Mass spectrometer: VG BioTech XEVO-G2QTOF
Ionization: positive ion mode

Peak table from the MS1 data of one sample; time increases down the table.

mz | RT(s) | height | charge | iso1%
199.176 | 718 | 3.2e2 | - | -
252.215 | 718 | 3.1e2 | - | -
309.229 | 718 | 3.2e2 | - | -
419.316 | 718 | 7.3e2 | - | -
114.092 | 719 | 3.6e2 | - | -
102.092 | 719 | 4.5e2 | - | -
251.184 | 719 | 4.5e2 | - | -
257.137 | 719 | 3.3e2 | - | -
190.958 | 720 | 6.1e2 | - | -
251.187 | 720 | 4.2e2 | - | -
158.096 | 721 | 5.3e2 | - | -
170.096 | 721 | 5.0e2 | - | -
215.125 | 721 | 5.0e2 | - | -
174.128 | 721 | 4.6e2 | - | -
419.320 | 721 | 5.6e2 | - | -
382.316 | 721 | 5.0e2 | - | -
251.183 | 722 | 5.9e2 | - | -
149.024 | 722 | 3.6e2 | - | -
607.286 | 722 | 3.2e2 | - | -
289.141 | 722 | 3.8e2 | - | -
130.159 | 722 | 4.6e2 | - | -
182.193 | 722 | 4.9e2 | - | -
245.117 | 723 | 5.0e2 | - | -
259.154 | 723 | 4.3e2 | - | -
215.128 | 723 | 4.8e2 | - | -
139.123 | 723 | 3.6e2 | - | -
88.076 | 724 | 5.9e2 | - | -
321.314 | 724 | 4.2e2 | - | -
382.318 | 724 | 4.8e2 | - | -
149.932 | 724 | 6.2e2 | - | -
215.123 | 724 | 3.3e2 | - | -
170.095 | 724 | 4.5e2 | - | -
158.098 | 725 | 4.7e2 | - | -
182.191 | 725 | 5.4e2 | - | -
321.318 | 725 | 6.4e2 | - | -
193.160 | 725 | 3.3e2 | - | -
251.186 | 725 | 6.6e2 | - | -
382.310 | 725 | 3.4e2 | - | -
321.314 | 726 | 4.9e2 | - | -
102.093 | 726 | 4.0e2 | - | -
139.126 | 726 | 3.1e2 | - | -
174.132 | 726 | 3.5e2 | - | -
151.098 | 726 | 3.4e2 | - | -
188.962 | 726 | 4.9e2 | - | -
124.089 | 727 | 3.5e2 | - | -
174.128 | 727 | 3.9e2 | - | -
103.132 | 727 | 3.6e2 | - | -
215.127 | 727 | 5.0e2 | - | -
382.321 | 727 | 3.7e2 | - | -
259.151 | 727 | 3.1e2 | - | -
149.024 | 727 | 3.6e2 | - | -
391.286 | 727 | 3.2e2 | - | -
171.151 | 728 | 5.7e2 | - | -
245.117 | 728 | 4.6e2 | - | -
182.191 | 728 | 4.2e2 | - | -
251.186 | 729 | 5.1e2 | - | -
149.026 | 729 | 3.5e2 | - | -
101.066 | 729 | 3.7e2 | - | -
182.194 | 729 | 3.2e2 | - | -
382.322 | 729 | 3.1e2 | - | -
114.093 | 730 | 4.6e2 | - | -
190.959 | 730 | 6.4e2 | - | -
149.025 | 730 | 3.9e2 | - | -
274.174 | 730 | 3.3e2 | - | -
315.180 | 730 | 3.2e2 | - | -
174.128 | 731 | 4.2e2 | - | -
171.150 | 731 | 6.0e2 | - | -
228.195 | 731 | 3.3e2 | - | -
130.160 | 731 | 5.0e2 | - | -
251.187 | 732 | 5.7e2 | - | -
382.317 | 732 | 4.0e2 | - | -
190.956 | 732 | 4.6e2 | - | -
215.126 | 733 | 3.7e2 | - | -
279.096 | 733 | 6.1e2 | - | -
188.959 | 733 | 6.0e2 | - | -
245.117 | 733 | 4.2e2 | - | -
151.097 | 733 | 3.2e2 | - | -
170.098 | 733 | 5.1e2 | 1 | 16
200.204 | 733 | 3.6e2 | - | -
259.154 | 733 | 3.3e2 | - | -
182.191 | 734 | 5.7e2 | - | -
158.097 | 734 | 5.4e2 | - | -
139.123 | 734 | 3.9e2 | - | -
279.094 | 734 | 7.3e2 | - | -
245.120 | 735 | 3.3e2 | - | -
99.092 | 735 | 4.0e2 | - | -
215.126 | 735 | 4.5e2 | - | -
252.218 | 735 | 4.1e2 | - | -
338.347 | 736 | 6.0e2 | - | -
188.957 | 736 | 6.0e2 | - | -
174.130 | 736 | 4.9e2 | - | -
245.117 | 736 | 3.1e2 | - | -
124.088 | 737 | 3.5e2 | - | -
382.317 | 737 | 4.5e2 | - | -
130.161 | 737 | 4.9e2 | - | -
234.965 | 738 | 3.6e2 | - | -
259.154 | 738 | 3.3e2 | - | -
190.959 | 738 | 6.2e2 | - | -
611.183 | 738 | 5.6e2 | - | -
188.959 | 738 | 5.2e2 | - | -
170.097 | 739 | 4.6e2 | - | -
612.188 | 739 | 4.3e2 | 1 | 36
139.121 | 739 | 3.5e2 | - | -
611.190 | 739 | 4.5e2 | - | -
170.099 | 739 | 4.3e2 | - | -
612.178 | 739 | 3.5e2 | - | -
207.160 | 740 | 6.7e2 | - | -
170.096 | 740 | 4.3e2 | - | -
139.125 | 741 | 3.6e2 | - | -
188.958 | 741 | 4.8e2 | - | -
612.183 | 741 | 3.7e2 | - | -
610.179 | 741 | 4.4e2 | - | -
188.961 | 742 | 5.0e2 | - | -
245.117 | 742 | 4.0e2 | - | -
188.958 | 743 | 6.4e2 | - | -
149.024 | 743 | 3.1e2 | - | -
251.188 | 743 | 5.1e2 | - | -
190.961 | 743 | 4.5e2 | - | -
114.093 | 743 | 4.0e2 | - | -
215.127 | 744 | 5.6e2 | - | -
251.185 | 744 | 5.4e2 | - | -
252.217 | 744 | 3.5e2 | 1 | 17
182.192 | 745 | 5.5e2 | - | -
139.124 | 745 | 3.4e2 | - | -
99.093 | 745 | 3.5e2 | - | -
88.077 | 745 | 5.6e2 | - | -
259.155 | 746 | 4.1e2 | - | -
245.117 | 746 | 4.0e2 | - | -
207.160 | 746 | 6.9e2 | - | -
251.187 | 746 | 5.1e2 | - | -
124.088 | 746 | 3.8e2 | - | -
382.319 | 747 | 4.0e2 | - | -
354.288 | 747 | 3.4e2 | - | -
190.958 | 747 | 4.3e2 | - | -
188.956 | 747 | 5.0e2 | - | -
251.186 | 749 | 4.6e2 | - | -
99.092 | 749 | 3.2e2 | - | -
279.095 | 749 | 7.4e2 | - | -
259.151 | 750 | 3.6e2 | - | -
188.958 | 750 | 4.6e2 | - | -
158.097 | 750 | 5.1e2 | - | -
207.160 | 750 | 7.0e2 | - | -
190.961 | 750 | 4.2e2 | - | -
171.150 | 750 | 6.4e2 | - | -
245.118 | 751 | 3.6e2 | - | -
391.286 | 751 | 3.4e2 | - | -
190.957 | 751 | 3.8e2 | - | -
85.077 | 751 | 5.5e2 | - | -
252.220 | 751 | 3.2e2 | - | -
279.092 | 751 | 6.0e2 | 1 | 25
382.319 | 751 | 4.0e2 | - | -
188.959 | 752 | 5.7e2 | - | -
147.931 | 752 | 5.4e2 | - | -
190.959 | 752 | 5.8e2 | - | -
354.287 | 752 | 3.1e2 | - | -
215.126 | 753 | 6.3e2 | - | -
158.095 | 753 | 3.9e2 | - | -
170.098 | 753 | 4.0e2 | - | -
171.146 | 753 | 3.3e2 | - | -
171.186 | 753 | 3.5e2 | - | -
158.099 | 754 | 4.6e2 | - | -
88.078 | 754 | 4.9e2 | - | -
427.369 | 754 | 3.3e2 | - | -
88.076 | 754 | 6.5e2 | - | -
200.203 | 754 | 3.7e2 | - | -
251.185 | 754 | 3.6e2 | - | -
290.079 | 754 | 3.2e2 | - | -
252.220 | 754 | 3.2e2 | - | -
190.957 | 754 | 4.9e2 | - | -
236.029 | 755 | 5.3e2 | - | -
427.379 | 755 | 5.3e2 | - | -
251.189 | 755 | 3.4e2 | - | -
204.019 | 755 | 7.1e2 | - | -
171.187 | 755 | 3.4e2 | - | -
114.091 | 755 | 3.4e2 | - | -
112.088 | 755 | 4.1e2 | - | -
238.030 | 755 | 3.1e2 | - | -
349.181 | 755 | 3.1e2 | - | -
200.200 | 755 | 4.1e2 | - | -
290.074 | 755 | 3.8e2 | - | -
292.072 | 755 | 3.2e2 | - | -
192.990 | 755 | 5.5e2 | - | -
206.018 | 755 | 4.7e2 | - | -
186.149 | 755 | 4.0e2 | - | -
171.150 | 756 | 4.6e2 | - | -
427.383 | 756 | 4.3e2 | - | -
204.021 | 756 | 7.1e2 | - | -
162.995 | 756 | 3.4e2 | - | -
147.983 | 756 | 7.0e2 | - | -
338.343 | 756 | 5.1e2 | - | -
279.096 | 756 | 4.8e2 | - | -
192.986 | 756 | 4.0e2 | - | -
292.073 | 757 | 3.5e2 | - | -
205.040 | 757 | 4.8e2 | - | -
190.958 | 758 | 4.2e2 | - | -
186.151 | 758 | 3.4e2 | - | -
279.095 | 758 | 6.1e2 | - | -
147.985 | 759 | 3.1e2 | - | -
112.088 | 759 | 3.7e2 | - | -
124.087 | 759 | 3.2e2 | - | -
60.045 | 760 | 3.1e2 | - | -
145.988 | 760 | 4.5e2 | - | -
764.535 | 760 | 5.4e2 | - | -
251.182 | 760 | 4.0e2 | - | -
147.933 | 761 | 4.1e2 | - | -
764.572 | 761 | 3.5e2 | - | -
764.549 | 761 | 4.4e2 | - | -
750.525 | 761 | 5.6e2 | - | -
188.960 | 761 | 3.5e2 | - | -
338.337 | 761 | 3.1e2 | - | -
158.098 | 762 | 4.5e2 | - | -
171.149 | 762 | 3.2e2 | - | -
147.930 | 762 | 3.4e2 | - | -
174.128 | 762 | 3.3e2 | - | -
750.511 | 762 | 3.9e2 | - | -
85.078 | 763 | 5.6e2 | - | -
207.160 | 763 | 3.4e2 | - | -
172.114 | 763 | 3.1e2 | - | -
750.521 | 763 | 3.3e2 | - | -
147.933 | 763 | 4.7e2 | - | -
251.186 | 763 | 4.9e2 | - | -
338.340 | 764 | 3.4e2 | - | -
252.220 | 764 | 6.0e2 | - | -
124.088 | 764 | 3.9e2 | - | -
171.149 | 765 | 5.3e2 | - | -
190.957 | 765 | 3.8e2 | - | -
158.095 | 765 | 3.1e2 | - | -
139.124 | 765 | 3.8e2 | - | -
301.167 | 765 | 4.9e2 | - | -
234.015 | 765 | 4.2e2 | - | -
230.144 | 765 | 3.4e2 | - | -
259.152 | 766 | 5.2e2 | - | -
158.097 | 766 | 5.0e2 | - | -
279.092 | 766 | 7.1e2 | - | -
190.959 | 766 | 3.9e2 | - | -
382.317 | 766 | 5.3e2 | - | -
257.136 | 766 | 4.7e2 | - | -
243.119 | 766 | 4.5e2 | - | -
171.152 | 766 | 3.5e2 | - | -
271.186 | 766 | 3.3e2 | - | -
147.933 | 766 | 5.0e2 | - | -
252.219 | 766 | 4.3e2 | - | -
147.985 | 766 | 3.1e2 | - | -
204.019 | 766 | 4.0e2 | - | -
105.955 | 766 | 5.8e2 | - | -
149.932 | 766 | 4.7e2 | - | -
172.113 | 766 | 3.4e2 | - | -
149.038 | 766 | 4.3e2 | - | -
100.957 | 767 | 6.8e2 | - | -
288.906 | 767 | 5.1e2 | - | -
190.001 | 767 | 3.4e2 | - | -
127.970 | 767 | 7.4e2 | - | -
226.015 | 767 | 6.8e2 | - | -
113.519 | 767 | 6.7e2 | - | -
295.884 | 767 | 6.4e2 | - | -
486.830 | 767 | 4.7e2 | - | -
527.856 | 767 | 3.5e2 | - | -
769.499 | 767 | 3.3e2 | - | -
179.996 | 767 | 3.2e2 | - | -
391.287 | 767 | 3.1e2 | - | -
217.106 | 767 | 6.9e2 | - | -
447.050 | 767 | 6.5e2 | - | -
490.818 | 767 | 5.5e2 | - | -
213.018 | 767 | 4.9e2 | - | -
180.008 | 767 | 4.6e2 | - | -
132.037 | 767 | 4.0e2 | - | -
259.023 | 767 | 3.5e2 | - | -
458.835 | 767 | 3.2e2 | - | -
195.125 | 767 | 5.2e2 | - | -
121.040 | 767 | 3.6e2 | - | -
179.991 | 767 | 3.1e2 | - | -
780.551 | 767 | 7.1e2 | 1 | 78
145.051 | 767 | 4.6e2 | - | -
778.542 | 767 | 3.6e2 | 1 | 68
278.021 | 767 | 3.5e2 | - | -
805.427 | 767 | 3.4e2 | - | -
382.928 | 767 | 3.4e2 | - | -
399.045 | 767 | 6.1e2 | - | -
127.039 | 767 | 5.6e2 | - | -
497.256 | 767 | 4.4e2 | 2 | 72
335.155 | 767 | 4.3e2 | - | -
756.557 | 767 | 4.0e2 | - | -
430.183 | 767 | 3.8e2 | - | -
311.260 | 767 | 3.6e2 | - | -
200.973 | 767 | 3.5e2 | - | -
645.808 | 767 | 3.2e2 | - | -
447.043 | 767 | 7.2e2 | - | -
780.557 | 767 | 6.7e2 | - | -
200.025 | 767 | 5.9e2 | - | -
341.901 | 767 | 5.6e2 | - | -
345.924 | 767 | 4.6e2 | - | -
191.023 | 767 | 4.0e2 | - | -
221.995 | 767 | 3.9e2 | - | -
332.918 | 767 | 7.4e2 | - | -
803.430 | 767 | 5.8e2 | - | -
334.917 | 767 | 5.8e2 | - | -
174.958 | 767 | 5.5e2 | - | -
221.991 | 767 | 4.4e2 | - | -
330.895 | 767 | 4.3e2 | - | -
355.935 | 767 | 4.3e2 | - | -
236.992 | 767 | 3.8e2 | - | -
315.931 | 767 | 3.6e2 | - | -
332.890 | 767 | 3.5e2 | - | -
94.046 | 767 | 3.3e2 | - | -
345.919 | 767 | 3.2e2 | - | -
498.263 | 767 | 3.2e2 | - | -
241.055 | 767 | 3.2e2 | - | -
265.892 | 768 | 6.5e2 | - | -
803.445 | 768 | 5.5e2 | - | -
128.523 | 768 | 4.2e2 | - | -
180.970 | 768 | 3.9e2 | - | -
252.860 | 768 | 7.3e2 | - | -
243.884 | 768 | 6.4e2 | - | -
267.894 | 768 | 5.7e2 | - | -
148.039 | 768 | 5.7e2 | - | -
144.963 | 768 | 5.3e2 | - | -
804.448 | 768 | 4.8e2 | 1 | 61
202.997 | 768 | 4.7e2 | - | -
81.522 | 768 | 4.6e2 | - | -
100.015 | 768 | 4.1e2 | - | -
219.997 | 768 | 3.6e2 | - | -
153.997 | 768 | 3.6e2 | - | -
290.612 | 768 | 3.5e2 | - | -
180.005 | 768 | 6.9e2 | - | -
288.896 | 768 | 6.7e2 | - | -
263.899 | 768 | 5.3e2 | - | -
334.912 | 768 | 5.3e2 | - | -
169.007 | 768 | 5.1e2 | - | -
273.898 | 768 | 5.0e2 | - | -
226.014 | 768 | 4.6e2 | - | -
258.912 | 768 | 4.6e2 | - | -
314.910 | 768 | 3.9e2 | - | -
804.434 | 768 | 3.7e2 | - | -
203.001 | 768 | 4.0e2 | - | -
110.010 | 768 | 4.6e2 | - | -
303.896 | 768 | 3.2e2 | - | -
196.998 | 768 | 3.1e2 | - | -
300.897 | 768 | 5.4e2 | - | -
160.984 | 768 | 5.1e2 | - | -
165.989 | 768 | 4.7e2 | - | -
274.901 | 768 | 3.6e2 | - | -
108.024 | 768 | 3.2e2 | - | -
176.952 | 768 | 3.1e2 | - | -
343.925 | 768 | 5.9e2 | - | -
239.238 | 768 | 4.7e2 | - | -
576.507 | 768 | 5.5e2 | - | -
551.501 | 768 | 5.0e2 | 1 | 32
138.966 | 768 | 3.7e2 | - | -
93.503 | 768 | 3.6e2 | - | -
231.976 | 768 | 3.2e2 | - | -
148.972 | 768 | 5.0e2 | - | -
169.030 | 768 | 4.3e2 | - | -
286.912 | 769 | 4.8e2 | - | -
110.521 | 769 | 6.6e2 | - | -
168.000 | 769 | 3.9e2 | - | -
176.955 | 769 | 3.2e2 | - | -
140.954 | 769 | 5.2e2 | - | -
341.905 | 769 | 3.1e2 | - | -
108.962 | 769 | 5.9e2 | - | -
184.964 | 769 | 4.3e2 | - | -
139.967 | 769 | 3.8e2 | - | -
150.990 | 769 | 3.3e2 | - | -
132.532 | 770 | 3.5e2 | - | -
167.998 | 770 | 6.1e2 | - | -
138.975 | 770 | 4.5e2 | - | -
100.512 | 770 | 3.7e2 | - | -
96.959 | 770 | 3.5e2 | - | -
181.988 | 770 | 5.5e2 | - | -
270.883 | 770 | 3.9e2 | - | -
117.959 | 770 | 3.4e2 | - | -
172.956 | 770 | 3.9e2 | - | -
200.971 | 770 | 3.5e2 | - | -
153.984 | 770 | 5.6e2 | - | -
140.952 | 770 | 3.8e2 | - | -
131.534 | 771 | 6.6e2 | - | -
179.997 | 771 | 4.4e2 | - | -
170.983 | 771 | 3.6e2 | - | -
171.151 | 771 | 3.1e2 | - | -
112.958 | 771 | 3.4e2 | - | -
92.008 | 771 | 3.3e2 | - | -
89.495 | 771 | 3.8e2 | - | -
200.975 | 771 | 3.7e2 | - | -
155.992 | 772 | 4.9e2 | - | -
108.024 | 772 | 3.6e2 | - | -
303.882 | 772 | 4.1e2 | - | -
155.975 | 772 | 3.2e2 | - | -
181.991 | 772 | 3.7e2 | - | -
271.895 | 772 | 3.5e2 | - | -
146.978 | 772 | 6.5e2 | - | -
201.975 | 772 | 6.8e2 | - | -
171.148 | 772 | 4.4e2 | - | -
213.889 | 772 | 3.8e2 | - | -
88.509 | 772 | 4.8e2 | - | -
145.956 | 772 | 3.1e2 | - | -
156.990 | 772 | 5.7e2 | - | -
242.887 | 772 | 3.7e2 | - | -
287.890 | 773 | 4.5e2 | - | -
153.983 | 773 | 6.5e2 | - | -
242.882 | 773 | 3.5e2 | - | -
271.892 | 773 | 5.7e2 | - | -
